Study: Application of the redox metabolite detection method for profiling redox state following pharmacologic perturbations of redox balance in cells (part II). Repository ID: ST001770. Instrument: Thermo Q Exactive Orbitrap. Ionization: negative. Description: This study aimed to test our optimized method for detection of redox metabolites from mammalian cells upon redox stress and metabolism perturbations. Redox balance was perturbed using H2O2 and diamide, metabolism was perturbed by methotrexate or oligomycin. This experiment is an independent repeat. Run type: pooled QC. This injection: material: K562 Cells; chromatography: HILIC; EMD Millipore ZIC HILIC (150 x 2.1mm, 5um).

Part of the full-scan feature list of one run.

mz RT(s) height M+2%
425.081 680 1.4e6 8
285.073 680 1.2e6 2
393.008 684 2.5e6 3
184.986 686 5.5e6 2
261.949 689 1.7e6 7
118.999 693 1.1e6 -
166.975 708 3.9e6 -
78.959 708 1.2e6 -
611.148 710 2.7e6 9
165.041 713 2.8e6 -
209.031 713 2.1e6 2
96.960 721 6.4e6 -
482.962 726 1.3e7 -
504.931 726 4.0e6 14
251.962 727 2.3e6 -
96.960 728 3.0e7 -
194.928 728 2.7e7 9
98.956 728 1.8e6 -
216.910 728 1.7e6 -
402.996 728 1.2e6 4
173.009 730 2.8e6 -
129.019 730 1.8e6 -
96.969 730 1.6e6 -
191.020 737 3.3e7 1
111.009 737 2.1e6 -
128.035 737 1.3e6 -
338.989 738 6.5e6 3
154.015 739 1.4e6 -
216.981 739 1.2e6 -
94.981 741 1.2e6 -
481.978 746 2.9e6 4
251.470 750 1.1e6 -
165.020 754 1.8e6 -
152.989 763 7.7e6 -
197.977 763 3.2e6 -
197.999 763 1.3e6 -
123.999 765 7.2e6 4
108.004 765 4.1e6 4
197.996 765 2.9e6 -
197.994 765 2.3e6 -
418.963 765 1.2e6 -
219.969 765 1.2e6 -
110.991 765 1.1e6 -
197.987 767 4.9e8 5
153.997 767 5.7e7 4
106.996 767 9.7e6 7
151.994 767 3.0e6 9
122.991 767 2.8e6 20
198.986 767 2.5e6 -
213.982 767 1.4e6 -
579.029 783 3.8e6 5
216.015 784 2.2e6 -
521.984 791 1.5e6 3
198.004 802 1.4e6 -
145.098 815 2.0e6 -
320.063 821 8.8e6 2
302.052 821 3.7e6 2
165.020 824 2.4e6 -
121.030 824 1.1e6 -
175.025 841 4.6e6 -
128.035 848 1.1e6 -
173.105 850 5.0e7 -
131.083 850 9.6e6 1
695.444 850 2.0e6 6
156.078 850 1.1e6 -
521.328 851 4.3e6 3
347.217 851 2.9e6 2
369.199 851 2.5e6 -
195.087 861 1.1e6 -
410.961 937 4.6e6 8
166.957 1130 6.9e6 -
144.976 1130 2.0e6 -
140.978 1132 9.9e6 -
100.986 1136 2.4e7 -
312.914 1136 6.7e6 -
229.935 1136 1.8e6 -
272.922 1136 1.4e6 -
294.904 1137 4.3e7 -
334.896 1138 4.2e7 -
400.868 1138 4.2e7 -
162.960 1138 3.6e7 -
440.861 1138 1.8e7 -
347.886 1138 1.4e7 -
367.882 1138 1.1e7 -
506.832 1138 1.0e7 -
718.764 1138 2.9e6 -
579.812 1138 2.0e6 -
685.779 1138 1.8e6 -
96.988 1138 1.7e6 -
665.781 1138 1.6e6 -
401.370 1138 1.1e6 -
824.729 1140 5.6e6 -
930.693 1140 2.9e6 -
738.760 1140 1.1e6 -
612.799 1142 9.7e6 -
546.825 1142 5.9e6 -
559.816 1142 1.8e6 -
632.795 1142 1.7e6 -
228.932 1143 7.7e7 -
188.939 1143 7.5e7 1
122.968 1143 5.4e7 1
206.950 1143 1.4e7 -
268.924 1143 8.6e6 -
144.976 1143 2.4e6 -
401.872 1143 2.3e6 -
336.901 1143 1.1e6 -
441.864 1143 1.1e6 -
140.978 1145 1.2e7 -
166.957 1145 9.8e6 -
184.968 1145 4.9e6 -
100.986 1164 8.2e6 -
116.960 1171 3.1e6 -
138.942 1171 1.5e6 -
244.906 1171 1.1e6 6
204.913 1173 2.2e6 7
138.942 1177 2.5e6 -
220.887 1179 4.6e6 15
276.854 1181 1.9e6 -
358.800 1181 1.3e6 -
116.960 1186 2.9e7 8
72.970 1186 8.7e6 -
160.950 1186 8.0e6 8
198.905 1186 6.6e6 -
376.772 1186 1.3e6 -
154.916 1188 7.3e6 15
374.774 1189 3.5e6 -
294.826 1189 1.6e6 11
236.861 1190 2.1e7 21
72.970 1190 9.0e6 -
292.828 1190 6.0e6 -
336.818 1190 2.7e6 -
430.740 1190 1.4e6 46
512.686 1190 1.2e6 51
